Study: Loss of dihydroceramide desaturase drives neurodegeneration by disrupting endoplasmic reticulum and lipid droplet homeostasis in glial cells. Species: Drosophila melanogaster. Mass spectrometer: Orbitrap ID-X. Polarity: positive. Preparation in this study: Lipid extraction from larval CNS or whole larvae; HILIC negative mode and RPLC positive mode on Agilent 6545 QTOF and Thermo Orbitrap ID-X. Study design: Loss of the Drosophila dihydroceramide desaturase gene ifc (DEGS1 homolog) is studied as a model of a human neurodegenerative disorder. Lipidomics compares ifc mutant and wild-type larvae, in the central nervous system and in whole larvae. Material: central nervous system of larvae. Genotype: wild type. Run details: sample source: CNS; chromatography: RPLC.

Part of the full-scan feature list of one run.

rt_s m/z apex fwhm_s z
1091 613.560 4.3e4 4 -
1091 543.342 5.6e4 9 1
1091 589.480 3.0e5 5 1
1091 605.454 5.9e4 5 1
1091 667.001 4.5e4 8 2
1091 1155.970 3.9e4 4 1
1091 473.265 3.9e4 9 -
1092 584.525 1.7e5 5 1
1092 612.556 9.8e4 4 -
1092 674.458 5.7e4 5 -
1092 651.451 3.9e4 6 1
1093 666.500 5.4e4 5 -
1093 549.488 6.8e4 5 1
1093 657.468 4.0e4 5 1
1093 876.531 4.2e4 7 -
1094 691.487 4.3e4 7 1
1095 924.646 4.3e4 10 -
1096 609.593 4.1e4 6 -
1097 920.557 4.7e4 10 -
1097 242.917 9.5e4 38 -
1098 802.573 6.5e4 8 -
1098 754.571 1.8e5 8 1
1098 703.417 4.8e4 2 -
1098 305.912 4.4e4 12 -
1098 915.684 4.1e4 7 -
1098 747.407 4.1e4 3 -
1099 723.512 2.3e5 7 1
1099 1417.017 2.1e5 5 -
1099 732.553 1.8e5 1 -
1099 719.541 1.5e5 2 -
1099 728.559 1.4e5 2 -
1099 529.414 4.2e4 11 -
1100 722.527 2.9e5 6 1
1100 607.391 1.7e5 6 1
1100 1369.936 1.4e5 5 -
1100 694.496 1.0e5 7 1
1100 587.366 4.4e4 5 -
1100 327.895 4.4e4 38 -
1100 792.605 1.9e5 6 -
1100 1347.881 1.9e5 4 1
1100 1418.020 5.0e4 3 -
1100 1279.948 5.0e4 4 -
1100 883.381 4.7e4 5 -
1100 683.489 2.1e5 6 -
1100 702.413 1.7e5 6 -
1100 720.511 1.5e5 6 -
1100 1277.942 1.3e5 4 -
1100 770.413 9.0e4 6 1
1100 1383.951 8.4e4 6 1
1100 777.569 7.9e4 8 -
1100 774.591 6.5e4 6 -
1100 261.131 5.0e4 6 -
1100 743.395 4.4e4 4 -
1100 1350.889 4.4e4 4 -
1100 816.549 3.8e4 5 -
1101 739.552 1.1e5 7 -
1101 1401.997 1.1e5 5 -
1101 709.551 8.0e4 7 -
1101 718.574 7.3e4 6 1
1101 805.600 5.9e4 6 -
1101 795.588 4.9e4 9 -
1101 815.393 4.3e4 5 -
1101 780.569 1.5e5 9 -
1101 793.608 1.2e5 6 -
1101 1431.032 9.9e4 5 -
1101 807.616 2.2e5 9 1
1101 618.512 1.5e5 3 -
1101 1278.944 1.2e5 5 -
1101 887.654 1.1e5 9 1
1101 801.569 9.1e4 7 -
1101 712.524 8.1e4 6 -
1101 688.445 7.7e4 5 -
1101 781.597 5.7e4 7 -
1102 794.584 9.0e4 9 -
1102 1102.316 2.5e5 5 1
1102 773.588 2.0e5 6 -
1102 781.572 1.0e5 8 -
1102 794.566 9.8e4 4 1
1102 1116.332 1.4e5 6 1
1103 1113.333 2.1e5 6 1
1103 1056.792 4.0e4 5 1
1104 773.538 1.6e5 11 -
1104 857.710 7.4e4 6 1
1104 843.695 6.7e4 6 1
1104 800.554 2.4e5 6 1
1104 1102.341 6.0e4 8 -
1104 813.441 5.1e4 11 -
1105 885.531 8.2e4 6 1
1105 612.593 5.2e4 8 -
1105 745.455 4.7e4 8 1
1105 673.455 4.1e4 10 -
1105 631.470 1.4e5 5 -
1105 677.466 6.2e4 6 -
1105 625.644 5.6e4 64 -
1106 575.503 1.3e5 8 1
1106 618.513 1.1e5 6 1
1106 638.572 9.2e4 5 1
1106 553.390 5.7e4 3 -
1106 1182.043 4.8e4 3 -
1106 313.274 3.9e4 5 -
1106 531.408 1.7e5 6 -
1106 624.604 1.1e5 4 1
1106 700.473 9.4e4 12 1
1106 540.535 3.9e4 35 -
1107 639.640 5.0e4 5 1
1107 632.473 4.9e4 5 -
1107 667.671 2.3e5 5 1
1107 610.588 1.9e5 5 1
1107 611.609 1.1e5 5 1
1108 938.285 2.0e5 5 -
1109 939.286 2.0e5 5 1
1109 965.296 1.6e5 5 1
1110 979.312 5.9e4 5 1
1111 534.501 5.5e4 109 -
1111 751.407 4.7e4 7 1
1111 774.637 5.3e4 8 -
1112 839.457 3.9e4 6 1
1113 657.486 1.3e5 5 1
1113 627.496 1.3e5 5 1
1113 622.540 1.1e5 5 1
1113 726.489 1.0e5 5 1
1113 709.499 5.7e4 7 -
1113 692.619 4.9e4 5 1
1113 699.470 4.7e4 6 -
1113 663.567 3.9e4 5 1
1113 664.587 1.5e5 5 1
1113 601.519 1.1e5 5 1
1113 703.482 4.3e4 6 1
1114 650.572 1.0e5 5 1
1114 339.289 4.3e4 5 -
1114 548.517 4.0e4 35 -
1114 761.467 4.0e4 9 -
1118 220.935 1.0e5 95 -
1121 730.574 2.5e5 7 1
1123 706.575 9.9e4 6 1
1125 636.556 2.0e5 6 1
1125 531.408 1.8e5 2 1
1125 744.554 7.8e4 2 1
1125 742.538 6.1e4 2 -
1125 786.600 6.0e4 2 -
1125 784.585 5.7e4 2 -
1125 728.558 5.5e4 2 -
1126 641.512 1.1e5 5 1
1127 639.659 1.2e5 9 1
1127 568.566 7.5e4 6 -
1128 623.620 3.2e5 8 1
1128 587.549 3.0e5 8 1
1128 609.604 1.6e5 7 1
1128 930.535 6.3e4 7 -
1128 974.499 5.1e4 7 1
1129 638.656 2.8e5 9 -
1129 855.515 5.2e4 7 -
1129 923.501 4.2e4 7 1
1129 1464.172 6.1e4 5 1
1129 792.528 5.8e4 7 1
1130 861.531 2.1e5 7 1
1130 819.695 2.0e5 6 1
1130 833.711 1.9e5 7 1
1130 591.571 1.5e5 6 1
1130 816.543 9.1e4 7 1
1130 770.545 6.3e4 6 1
1130 839.550 5.9e4 7 1
1130 908.552 5.7e4 10 -
1130 946.508 5.2e4 8 -
1130 952.517 5.2e4 7 1
1130 919.490 4.2e4 6 1
1130 838.524 7.6e4 6 1
1130 693.564 5.1e4 5 1
1130 833.533 5.1e4 6 1
1130 834.512 5.1e4 7 -
1130 816.646 4.0e4 7 1
1131 844.541 6.4e4 6 -
1131 848.272 2.4e5 5 1
1131 473.265 4.1e4 18 1
1132 875.283 1.3e5 5 1
1132 716.640 4.3e4 4 1
1132 876.304 4.3e4 4 1
1136 756.590 5.1e4 6 1
1143 1188.352 2.9e5 5 1
1143 1187.351 2.4e5 6 -
1144 802.570 1.5e5 6 -
1144 780.588 3.1e5 6 -
1144 693.564 7.2e4 6 -
1145 781.591 1.6e5 6 1
1145 796.583 1.6e5 6 1
1145 803.573 6.0e4 7 -
1145 689.612 5.2e4 6 -
1145 717.643 5.0e4 6 1
1146 818.564 6.0e4 6 -
1146 887.547 5.6e4 6 -
1146 688.608 1.1e5 6 -
1146 716.640 9.1e4 6 -
1146 591.496 6.7e4 5 1
1146 694.567 4.0e4 6 -
1153 612.556 2.8e5 6 -
1153 679.482 7.1e4 6 -
1153 685.499 7.0e4 6 1
1154 613.559 1.0e5 6 1
1154 702.489 9.8e4 6 1
1154 577.519 6.5e4 6 -
1154 731.518 5.7e4 6 -
1154 633.485 5.6e4 6 1
1154 675.470 5.5e4 5 -
1154 815.457 4.5e4 5 1
1154 1212.032 4.2e4 5 1
1154 640.587 5.6e4 6 1
1155 1012.304 1.6e5 5 1
1155 1039.314 1.3e5 5 1
1155 1053.330 6.6e4 5 1
1159 596.598 2.5e5 8 1
1159 666.603 6.4e4 5 1
1160 638.572 3.0e5 10 1
1160 728.505 6.2e4 5 1
1160 643.527 2.3e5 7 1
1160 603.535 4.5e4 7 1
1163 712.234 8.9e4 5 1
1165 253.239 4.5e4 23 -
1166 640.624 4.5e4 8 1
1166 548.504 6.8e4 5 1
1170 624.236 5.9e4 6 1
1170 576.571 7.8e4 6 1
1170 616.564 6.3e4 5 1
1171 594.582 1.5e5 6 1
1176 952.300 6.8e4 5 1
1176 963.317 4.1e4 4 -
1176 949.301 1.6e5 5 1
1176 964.317 4.2e4 5 1
1178 922.290 2.0e5 5 1
1178 758.606 4.5e4 6 1
1178 1262.371 2.2e5 6 -
1178 1225.342 1.2e5 5 1
1178 1266.368 5.6e4 6 -
1180 1263.370 2.3e5 6 1
1180 1261.370 1.9e5 6 -
1185 1059.647 5.0e4 5 1
1185 804.585 8.5e4 6 -
1185 716.640 4.4e4 5 1
1186 782.603 2.1e5 6 1
1186 805.589 4.9e4 6 -
1186 889.563 4.3e4 5 1
1187 615.580 9.4e4 8 1
1187 651.651 7.4e4 7 -
1187 637.635 4.2e4 6 1
1188 682.709 7.5e4 7 -
1194 1113.333 1.2e5 5 1
1194 1127.349 5.4e4 5 1
1194 1086.322 1.3e5 5 1
1197 744.671 6.5e4 6 1
1198 716.640 9.9e4 6 1
1198 217.105 4.2e4 105 -
1198 721.595 6.8e4 7 1
1203 619.527 1.5e5 5 1
1203 614.572 6.7e4 6 1
1203 425.215 3.8e4 119 -
1203 628.374 4.1e4 7 1
1208 640.587 7.3e4 5 1
1209 645.543 7.3e4 5 1
1209 1335.389 1.6e5 5 1
1209 1339.387 1.1e5 6 1
1209 570.443 6.8e4 6 1
1211 1338.388 1.5e5 6 -
1216 996.309 1.5e5 5 1
1216 1023.319 1.4e5 5 1
1216 1037.335 5.4e4 5 1
1216 288.922 6.2e4 240 -
1217 814.284 4.0e4 5 1
1217 799.248 3.9e4 5 1
1217 786.253 9.7e4 5 1
1221 698.255 1.5e5 6 1
1221 1410.943 3.9e4 6 -
1227 968.884 4.8e4 6 -
1227 940.853 4.6e4 6 1
1228 1160.341 8.9e4 4 1
1228 1201.367 4.4e4 4 1
1228 624.629 2.8e5 6 1
1228 1436.958 9.0e4 6 1
1228 1187.351 9.5e4 5 1
1230 1438.965 3.8e4 6 -
1230 531.408 5.9e4 2 1
1230 253.239 4.9e4 30 -
1235 1462.973 6.0e4 7 1
1238 1395.392 3.1e5 5 1
1238 1368.381 2.7e5 5 -
1238 1409.407 1.2e5 5 1
1240 1386.942 7.7e4 7 -
1242 1387.946 6.8e4 7 -
1242 744.592 5.6e4 5 1
1246 1413.961 1.8e5 8 -
1247 1418.917 5.7e4 7 1
1248 1439.895 3.9e4 6 -
1248 1414.965 8.7e4 8 1
1248 1071.328 1.2e5 5 1
1248 1097.338 9.1e4 5 1
1248 1417.913 6.8e4 7 -
1249 1412.958 2.0e5 9 -
1249 1112.354 5.4e4 4 1
1249 1111.353 3.9e4 4 -
1249 1070.327 1.0e5 5 -
1249 752.406 4.1e4 8 -
1250 647.433 1.2e5 2 1
1250 487.393 4.1e4 10 1
1250 1355.831 6.6e4 6 1
1250 710.518 6.3e4 11 -
1251 642.603 2.6e5 4 1
1251 515.424 7.2e4 9 1
1251 721.507 6.1e4 13 -
1251 625.644 4.7e4 8 -
1251 681.706 3.9e4 6 -
1251 737.546 6.0e4 13 -
1251 705.518 9.2e4 8 1
1251 681.483 9.2e4 9 1
1251 1444.932 9.1e4 7 1
1251 750.407 7.8e4 8 1
1251 648.488 7.7e4 3 -
1251 607.566 7.4e4 4 1
1251 732.536 5.7e4 4 1
1252 341.305 6.0e4 4 -
1252 1468.008 4.8e4 5 1
1252 707.491 7.3e4 10 -
1252 778.589 5.1e4 8 -
1252 670.634 4.7e4 4 -
1253 624.640 1.0e5 12 -
1253 1443.929 9.0e4 6 -
1253 1465.910 4.7e4 6 1
1253 572.395 5.4e4 9 -
1253 753.568 5.0e4 8 -
1253 473.265 5.2e4 23 -
1256 1261.371 6.2e4 4 1
1257 1234.359 5.2e4 4 1
1257 1263.371 5.5e4 4 1
1258 1363.945 1.0e5 7 -
1259 1469.944 3.9e4 6 1
1259 1464.989 1.3e5 7 1
1259 1362.942 1.2e5 8 -
1259 1364.948 5.1e4 7 -
1260 1367.897 4.1e4 7 1
1261 1442.400 2.1e5 5 1
1261 1469.410 2.0e5 5 1
1261 1484.426 1.3e5 5 1
1261 1483.426 8.7e4 5 -
1262 814.671 2.1e5 4 1
1262 774.272 5.3e4 6 -
1263 873.267 7.7e4 5 1
1263 861.273 4.9e4 4 1
1263 772.273 1.1e5 5 1
1264 1415.894 5.4e4 6 1
1264 860.272 4.2e4 6 -
1264 1388.957 3.1e5 7 1
1264 1393.912 1.1e5 5 1
1264 760.648 9.0e4 6 -
1265 732.617 6.3e4 6 1
1266 761.651 4.3e4 7 -
1268 721.577 7.4e4 5 -
1269 699.595 2.9e5 6 1
1269 1417.987 6.8e4 10 -
1269 684.613 4.1e4 6 -
1269 800.716 2.6e5 6 1
1269 744.653 2.1e5 6 1
1269 1463.892 4.6e4 6 1
1270 1419.928 1.3e5 7 1
1270 757.649 4.5e4 6 -
1270 722.581 4.3e4 5 -
1271 1441.910 6.8e4 6 1
1275 738.660 4.1e4 8 1
1275 1445.944 1.1e5 8 1
1275 788.894 5.9e4 9 -
1275 710.629 4.2e4 7 1
1276 1467.925 5.3e4 8 1
1277 1144.346 5.9e4 5 1
1277 1171.357 5.7e4 4 1
1278 1470.021 4.3e4 11 -
1280 736.645 4.9e4 13 -
1280 1467.004 1.7e5 6 1
1280 764.676 4.3e4 13 -
1281 1471.960 5.4e4 8 -
1282 1472.963 4.5e4 7 1
1287 690.653 3.8e4 28 1
1288 732.699 1.5e5 32 1
1288 746.715 1.5e5 32 1
1288 645.595 4.3e4 26 -
1289 1390.974 5.0e4 8 1
1289 763.664 6.6e4 8 -
1290 790.691 9.1e4 8 1
1291 762.661 1.2e5 9 -
1293 872.770 4.7e4 6 1
1293 816.707 2.4e5 6 1
1293 793.632 8.4e4 6 1
1293 858.754 7.4e4 6 1
1294 1416.989 9.1e4 7 -
1294 1418.997 4.2e4 8 -
1295 1417.993 8.3e4 6 -
1297 847.293 5.1e4 5 1
1298 846.292 5.8e4 5 -
1298 253.239 5.3e4 37 -
1299 947.285 1.1e5 5 1
1300 1443.005 1.1e5 7 1
1300 1447.960 4.0e4 7 1
1304 815.695 1.7e5 7 -
1304 1470.024 4.7e4 7 -
1305 884.770 5.8e4 11 1
